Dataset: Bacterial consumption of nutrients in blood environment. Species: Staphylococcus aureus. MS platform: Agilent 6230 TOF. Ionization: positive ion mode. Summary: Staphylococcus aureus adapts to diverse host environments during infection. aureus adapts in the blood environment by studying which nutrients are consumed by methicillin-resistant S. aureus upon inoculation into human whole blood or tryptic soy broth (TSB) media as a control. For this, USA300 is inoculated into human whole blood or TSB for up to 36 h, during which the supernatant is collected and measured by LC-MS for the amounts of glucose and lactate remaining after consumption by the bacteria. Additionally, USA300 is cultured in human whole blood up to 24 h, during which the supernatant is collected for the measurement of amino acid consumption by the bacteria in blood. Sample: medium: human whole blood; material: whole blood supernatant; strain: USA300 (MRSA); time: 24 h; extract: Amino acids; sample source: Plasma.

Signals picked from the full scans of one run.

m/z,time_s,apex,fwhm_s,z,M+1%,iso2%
280.170,9,8.9e3,13,-,-,-
108.042,9,6.2e3,37,-,-,-
466.336,12,8.6e3,6,-,-,-
144.118,12,8.3e3,6,-,-,-
377.207,12,6.3e3,8,-,-,-
182.129,15,6.7e3,35,-,-,-
381.202,17,6.9e3,6,-,-,-
407.336,17,6.3e3,33,-,-,-
221.124,17,6.2e3,9,-,-,-
164.090,19,1.3e4,15,-,-,-
497.258,20,7.4e3,9,-,-,-
364.331,20,7.4e3,17,-,-,-
229.199,21,6.6e3,40,-,-,-
263.183,22,6.5e3,9,-,-,-
142.111,23,6.6e3,7,-,-,-
452.386,24,7.0e3,10,-,-,-
534.431,24,6.4e3,19,-,-,-
339.208,25,8.9e3,28,-,-,-
364.328,26,7.1e3,6,-,-,-
381.205,26,7.1e3,9,-,-,-
162.146,28,2.4e4,9,-,-,-
408.341,28,1.1e4,22,-,-,-
144.120,28,8.6e3,29,-,-,-
293.178,28,8.2e3,19,-,-,-
355.229,28,7.1e3,17,-,-,-
336.248,28,6.4e3,8,-,-,-
164.092,29,1.4e4,29,-,-,-
408.347,29,1.2e4,17,-,-,-
270.113,30,6.5e3,13,-,-,-
469.184,31,7.3e3,11,-,-,-
364.334,31,6.9e3,8,-,-,-
466.337,32,7.7e3,15,-,-,-
142.107,33,6.8e3,6,-,-,-
551.357,34,7.0e3,49,-,-,-
158.965,35,6.4e3,18,-,-,-
478.308,36,1.0e4,29,-,-,-
371.275,36,7.0e3,29,-,-,-
424.364,37,1.2e4,21,-,-,-
167.097,37,7.3e3,31,-,-,-
582.416,37,6.6e3,27,-,-,-
182.131,38,6.7e3,6,-,-,-
320.252,38,6.5e3,30,-,-,-
339.210,39,9.1e3,11,-,-,-
426.218,39,6.2e3,6,-,-,-
413.301,41,1.3e4,12,-,-,-
881.366,41,1.2e4,7,-,-,-
486.270,41,6.4e3,24,-,-,-
263.181,41,6.3e3,7,-,-,-
881.278,42,8.7e3,14,-,-,-
248.963,43,9.8e3,13,-,-,-
232.990,43,8.7e3,13,-,-,-
289.993,44,8.3e3,13,-,-,-
223.081,45,2.2e4,9,-,-,-
433.075,45,1.5e4,11,-,-,-
454.005,45,1.3e4,11,-,-,-
228.033,45,8.6e3,10,-,-,-
244.009,45,8.6e3,9,-,-,-
449.054,45,6.2e3,8,-,-,-
206.145,46,6.9e3,30,-,-,-
881.347,48,1.2e4,5,-,-,-
249.058,48,7.8e3,6,-,-,-
293.183,48,7.0e3,10,-,-,-
414.303,49,6.4e3,7,-,-,-
408.182,50,1.1e4,13,-,-,-
352.120,50,1.0e4,13,-,-,-
350.150,50,8.3e3,28,-,-,-
209.165,50,7.3e3,15,-,-,-
403.227,50,7.2e3,26,-,-,-
239.162,50,6.9e3,11,-,-,-
408.338,51,8.0e3,6,-,-,-
512.279,51,7.1e3,11,-,-,-
460.312,51,6.8e3,11,-,-,-
492.325,52,1.8e4,6,1,46,-
448.333,52,1.1e4,12,-,-,-
506.350,52,7.8e3,8,-,-,-
827.214,52,7.8e3,41,-,-,-
590.442,52,6.2e3,20,-,-,-
538.344,53,3.5e4,11,-,-,-
135.106,53,2.6e4,10,-,-,-
535.355,53,1.7e4,6,-,-,-
666.688,53,1.6e4,13,1,46,-
165.147,53,1.6e4,8,-,-,-
607.346,53,1.3e4,6,-,-,-
596.380,53,1.0e4,10,-,-,-
53.003,53,8.4e3,12,-,-,-
771.152,53,7.7e3,46,-,-,-
513.499,53,6.7e3,10,-,-,-
447.336,54,3.5e4,12,-,-,-
416.318,54,1.9e4,13,-,-,-
496.308,54,1.9e4,14,-,-,-
144.121,54,1.6e4,9,-,-,-
55.052,54,1.5e4,11,-,-,-
608.378,54,1.1e4,6,-,-,-
770.157,54,7.0e3,45,-,-,-
417.312,54,6.5e3,7,-,-,-
149.121,55,2.1e4,7,-,-,-
179.161,55,1.6e4,14,-,-,-
91.075,55,6.8e3,8,-,-,-
333.303,56,1.4e4,12,-,-,-
637.314,57,2.4e4,6,-,-,-
174.136,57,1.9e4,5,-,-,-
655.329,57,1.4e4,7,-,-,-
235.151,57,1.1e4,13,-,-,-
285.101,57,1.1e4,12,-,-,-
600.478,58,2.5e4,9,-,-,-
71.085,58,2.0e4,12,-,-,-
584.479,58,2.0e4,7,-,-,-
359.316,58,1.8e4,7,-,-,-
221.156,58,1.6e4,4,-,-,-
299.061,58,1.2e4,7,-,-,-
457.332,59,3.5e4,5,-,-,-
482.385,59,3.5e4,7,-,-,-
609.473,59,3.2e4,8,-,-,-
484.398,59,3.1e4,6,-,-,-
483.374,59,3.0e4,5,-,-,-
511.393,59,2.9e4,6,-,-,-
113.132,59,2.8e4,11,-,-,-
556.443,59,2.7e4,8,-,-,-
510.401,59,2.7e4,8,-,-,-
603.466,59,2.2e4,7,-,-,-
474.343,59,2.2e4,6,-,-,-
512.417,59,2.1e4,7,-,-,-
622.496,59,1.6e4,7,-,-,-
420.326,59,1.4e4,7,-,-,-
354.171,60,3.4e4,4,-,-,-
380.205,60,3.3e4,9,-,-,-
528.416,60,2.6e4,10,-,-,-
311.110,60,2.5e4,7,-,-,-
480.364,60,2.1e4,6,-,-,-
552.439,60,2.0e4,7,-,-,-
402.275,60,2.0e4,7,-,-,-
292.079,60,2.0e4,7,-,-,-
500.390,60,1.8e4,5,-,-,-
259.199,61,3.1e4,11,-,-,-
339.284,61,2.9e4,9,-,-,-
106.085,61,2.8e4,7,-,-,-
448.352,61,1.8e4,8,-,-,-
514.377,61,1.6e4,7,-,-,-
218.162,61,1.5e4,8,-,-,-
427.354,61,1.5e4,5,-,-,-
345.301,61,1.4e4,8,-,-,-
359.228,61,1.3e4,4,-,-,-
538.532,61,1.2e4,4,-,-,-
605.450,62,3.5e4,15,-,-,-
450.359,62,3.4e4,8,-,-,-
325.213,62,3.4e4,6,-,-,-
439.356,62,2.9e4,6,-,-,-
453.366,62,2.5e4,4,-,-,-
649.458,62,2.5e4,9,-,-,-
293.213,62,2.5e4,7,-,-,-
516.377,62,2.4e4,9,-,-,-
542.427,62,2.4e4,5,-,-,-
608.473,62,2.4e4,5,-,-,-
677.517,62,2.3e4,5,-,-,-
435.350,62,2.3e4,4,-,-,-
581.468,62,2.3e4,5,-,-,-
258.212,62,2.3e4,11,-,-,-
554.435,62,2.2e4,5,-,-,-
647.459,62,2.1e4,9,-,-,-
298.257,62,2.0e4,6,-,-,-
645.461,62,1.9e4,7,1,62,-
322.274,62,1.9e4,9,-,-,-
257.213,62,1.8e4,11,-,-,-
568.460,62,1.7e4,4,-,-,-
499.367,62,1.6e4,5,-,-,-
665.457,62,1.4e4,7,-,-,-
477.349,63,3.5e4,8,-,-,-
700.509,63,3.2e4,8,1,59,-
788.523,63,3.0e4,5,-,-,-
372.294,63,2.0e4,4,-,-,-
644.455,63,1.8e4,4,-,-,-
403.264,63,1.3e4,4,-,-,-
155.051,64,3.0e4,17,-,-,-
197.188,64,2.8e4,4,-,-,-
427.243,64,2.0e4,9,-,-,-
319.254,64,1.9e4,6,-,-,-
374.303,64,1.8e4,5,-,-,-
99.003,64,1.8e4,8,-,-,-
691.425,65,2.5e4,8,-,-,-
81.988,65,2.5e4,10,-,-,-
296.252,65,1.6e4,10,-,-,-
225.218,66,2.3e4,5,-,-,-
169.158,66,2.2e4,9,-,-,-
243.063,66,2.1e4,5,-,-,-
264.169,66,2.0e4,7,-,-,-
292.201,66,2.0e4,6,-,-,-
381.217,66,1.7e4,7,-,-,-
223.203,66,1.6e4,8,-,-,-
325.217,67,3.5e4,6,-,-,-
615.316,67,3.2e4,8,-,-,-
169.087,67,2.5e4,10,-,-,-
211.204,67,2.3e4,8,-,-,-
305.168,67,2.1e4,24,-,-,-
333.297,67,1.8e4,12,-,-,-
726.462,67,1.7e4,5,-,-,-
547.223,68,3.2e4,10,-,-,-
406.209,68,3.0e4,9,-,-,-
617.333,68,3.0e4,7,1,49,-
665.252,68,2.6e4,8,-,-,-
213.151,68,2.6e4,16,-,-,-
188.127,68,2.2e4,6,-,-,-
531.229,68,2.2e4,6,-,-,-
261.241,68,2.0e4,4,-,-,-
169.120,68,1.9e4,8,-,-,-
327.309,69,3.4e4,4,-,-,-
410.188,69,3.2e4,4,-,-,-
350.320,69,2.9e4,7,-,-,-
236.135,69,2.6e4,7,-,-,-
261.137,69,2.5e4,7,-,-,-
98.096,69,2.5e4,18,-,-,-
125.096,69,2.4e4,10,-,-,-
155.108,69,1.9e4,9,-,-,-
266.234,69,1.9e4,8,-,-,-
624.343,69,1.4e4,229,-,-,-
668.364,69,1.3e4,14,-,-,-
517.348,70,3.2e4,5,-,-,-
433.317,70,3.0e4,4,-,-,-
318.149,70,2.9e4,8,-,-,-
473.334,70,2.7e4,10,-,-,-
291.229,70,2.5e4,4,-,-,-
322.084,70,2.3e4,7,-,-,-
141.127,70,2.3e4,10,-,-,-
507.231,70,1.9e4,7,-,-,-
141.090,70,1.9e4,9,-,-,-
482.404,70,1.8e4,9,-,-,-
526.432,70,1.7e4,4,-,-,-
583.264,70,1.7e4,7,-,-,-
155.141,70,1.5e4,7,-,-,-
483.275,70,1.4e4,6,-,-,-
171.102,70,1.4e4,5,-,-,-
232.150,71,2.0e4,5,-,-,-
340.134,71,1.9e4,6,-,-,-
187.092,71,1.8e4,6,-,-,-
671.250,71,1.6e4,6,-,-,-
157.127,72,2.5e4,14,-,-,-
305.161,72,2.0e4,10,-,-,-
293.190,72,1.6e4,7,-,-,-
244.193,72,1.6e4,5,-,-,-
673.313,72,1.6e4,7,-,-,-
192.135,72,1.6e4,5,-,-,-
91.075,72,1.5e4,33,-,-,-
161.133,73,3.5e4,37,-,-,-
478.304,73,2.8e4,12,-,-,-
179.161,73,2.7e4,36,-,-,-
441.227,73,2.1e4,11,-,-,-
614.146,73,1.8e4,8,-,-,-
418.049,73,1.4e4,17,-,-,-
186.147,73,1.3e4,12,-,-,-
520.336,73,1.3e4,14,-,-,-
144.983,74,3.4e4,8,-,-,-
249.128,74,2.5e4,4,-,-,-
99.082,74,2.2e4,13,-,-,-
307.252,74,2.2e4,5,-,-,-
542.208,74,1.7e4,11,-,-,-
146.982,74,1.7e4,4,-,-,-
186.108,74,1.6e4,5,-,-,-
429.230,75,1.3e4,4,-,-,-
712.373,75,1.1e4,6,-,-,-
488.284,76,3.6e4,8,-,-,-
664.331,76,3.4e4,4,-,-,-
113.058,76,3.0e4,14,-,-,-
210.117,76,3.0e4,11,-,-,-
485.263,76,2.0e4,21,-,-,-
153.079,76,1.9e4,7,-,-,-
365.189,76,1.8e4,10,-,-,-
718.352,76,1.8e4,25,-,-,-
175.168,76,1.7e4,18,-,-,-
249.059,76,1.6e4,8,-,-,-
421.253,76,1.3e4,7,-,-,-
556.279,76,1.2e4,34,-,-,-
476.293,76,1.2e4,5,-,-,-
444.342,76,1.0e4,8,-,-,-
312.233,77,3.0e4,6,-,-,-
307.117,77,2.6e4,7,-,-,-
250.046,77,2.5e4,9,-,-,-
648.291,77,2.1e4,7,-,-,-
257.153,77,1.5e4,6,-,-,-
227.170,77,1.4e4,7,-,-,-
164.092,77,1.4e4,14,-,-,-
381.203,77,1.1e4,8,-,-,-
519.306,77,1.0e4,8,-,-,-
592.267,78,3.5e4,8,-,-,-
589.338,78,3.3e4,8,-,-,-
189.202,78,3.0e4,13,-,-,-
482.277,78,3.0e4,24,-,-,-
611.321,78,2.8e4,4,-,-,-
176.057,78,2.5e4,7,-,-,-
399.249,78,1.7e4,28,-,-,-
401.198,78,1.6e4,10,-,-,-
792.342,79,1.7e4,6,-,-,-
541.386,79,1.4e4,7,-,-,-
134.081,80,3.5e4,7,-,-,-
243.139,80,3.4e4,5,-,-,-
553.373,80,3.1e4,11,1,42,-
152.143,80,2.8e4,12,-,-,-
466.327,80,2.5e4,8,-,-,-
90.060,80,1.9e4,10,-,-,-
499.208,80,1.8e4,6,-,-,-
151.122,80,1.5e4,6,-,-,-
475.170,80,1.4e4,4,-,-,-
443.231,80,1.1e4,5,-,-,-
330.280,80,1.1e4,8,-,-,-
415.292,80,9.1e3,9,-,-,-
342.209,81,3.1e4,6,-,-,-
483.355,81,2.9e4,10,-,-,-
380.162,81,2.6e4,4,-,-,-
364.191,81,2.4e4,8,-,-,-
559.519,81,2.1e4,16,-,-,-
523.211,81,1.9e4,4,-,-,-
442.344,81,1.9e4,13,-,-,-
501.221,81,1.7e4,6,-,-,-
500.382,81,1.2e4,4,-,-,-
429.218,81,1.0e4,6,-,-,-
235.143,81,9.8e3,14,-,-,-
115.113,82,2.9e4,7,-,-,-
358.171,82,2.8e4,4,-,-,-
372.184,82,2.4e4,7,-,-,-
303.173,82,2.3e4,9,-,-,-
645.323,82,2.0e4,6,-,-,-
87.088,82,1.9e4,14,-,-,-
563.372,82,1.4e4,10,-,-,-
406.332,82,1.4e4,15,-,-,-
661.304,82,1.3e4,5,-,-,-
202.119,82,9.2e3,6,-,-,-
65.019,82,9.1e3,8,-,-,-
165.146,83,2.6e4,36,-,-,-
70.066,83,2.3e4,36,-,-,-
239.227,83,2.1e4,6,-,-,-
267.258,83,2.0e4,14,-,-,-
286.156,83,1.9e4,6,-,-,-
319.167,83,1.7e4,15,-,-,-
262.131,83,1.5e4,18,-,-,-
328.188,83,1.4e4,4,-,-,-
81.988,83,1.4e4,11,-,-,-
670.208,83,1.3e4,7,-,-,-
126.096,83,1.2e4,13,-,-,-
326.258,83,1.2e4,11,-,-,-
82.034,83,8.4e3,7,-,-,-
193.148,84,3.1e4,8,-,-,-
71.050,84,2.6e4,36,-,-,-
144.116,84,2.4e4,14,-,-,-
195.158,84,2.3e4,7,-,-,-
185.130,84,2.1e4,4,-,-,-
176.131,84,1.7e4,6,-,-,-
355.274,84,1.4e4,7,-,-,-
540.334,84,1.2e4,8,-,-,-
226.175,84,1.2e4,11,-,-,-
467.115,85,2.3e4,8,-,-,-
53.003,85,1.6e4,32,-,-,-
536.310,85,1.3e4,19,-,-,-
270.318,85,1.3e4,10,-,-,-
336.324,85,1.1e4,25,-,-,-
159.150,85,1.0e4,6,-,-,-
298.345,85,1.0e4,4,-,-,-
616.489,85,9.8e3,4,-,-,-
244.189,85,8.3e3,6,-,-,-
1085.468,85,8.2e3,9,-,-,-
372.285,85,7.9e3,10,-,-,-
190.059,86,2.3e4,4,-,-,-
283.284,86,1.7e4,33,-,-,-
314.176,86,1.4e4,17,-,-,-
607.143,86,1.2e4,10,-,-,-
342.337,86,1.0e4,10,-,-,-
384.349,87,3.0e4,5,1,32,-
87.084,87,2.1e4,10,-,-,-
486.114,87,1.8e4,11,-,-,-
515.424,87,1.5e4,5,-,-,-
694.721,87,1.4e4,8,-,-,-
259.188,87,1.3e4,7,-,-,-
300.141,87,1.2e4,5,-,-,-
280.265,87,1.1e4,26,-,-,-
540.434,87,7.9e3,4,-,-,-
381.212,87,7.8e3,5,-,-,-
77.073,88,2.8e4,31,-,-,-
245.082,88,2.7e4,19,-,-,-
198.132,88,2.3e4,7,-,-,-
317.143,88,1.6e4,9,-,-,-
513.501,88,1.5e4,12,-,-,-
222.127,88,9.3e3,11,-,-,-
202.116,88,8.5e3,9,-,-,-
134.083,89,3.6e4,20,-,-,-
399.310,89,3.0e4,28,-,-,-
487.362,89,2.9e4,22,-,-,-
531.390,89,2.3e4,20,-,-,-
172.118,89,2.2e4,5,-,-,-
236.121,89,2.1e4,4,-,-,-
216.197,89,1.8e4,25,-,-,-
473.348,89,1.6e4,22,-,-,-
565.573,89,1.5e4,14,-,-,-
444.340,89,1.4e4,13,-,-,-
385.296,89,1.3e4,21,-,-,-
596.379,89,1.2e4,29,-,-,-
598.275,89,1.2e4,21,-,-,-
570.459,89,1.1e4,7,-,-,-
590.456,89,1.1e4,23,-,-,-
167.100,89,9.8e3,12,-,-,-
445.086,89,9.6e3,10,-,-,-
187.103,89,8.1e3,8,-,-,-
767.157,90,3.3e4,22,1,38,83
387.156,90,2.6e4,6,-,-,-
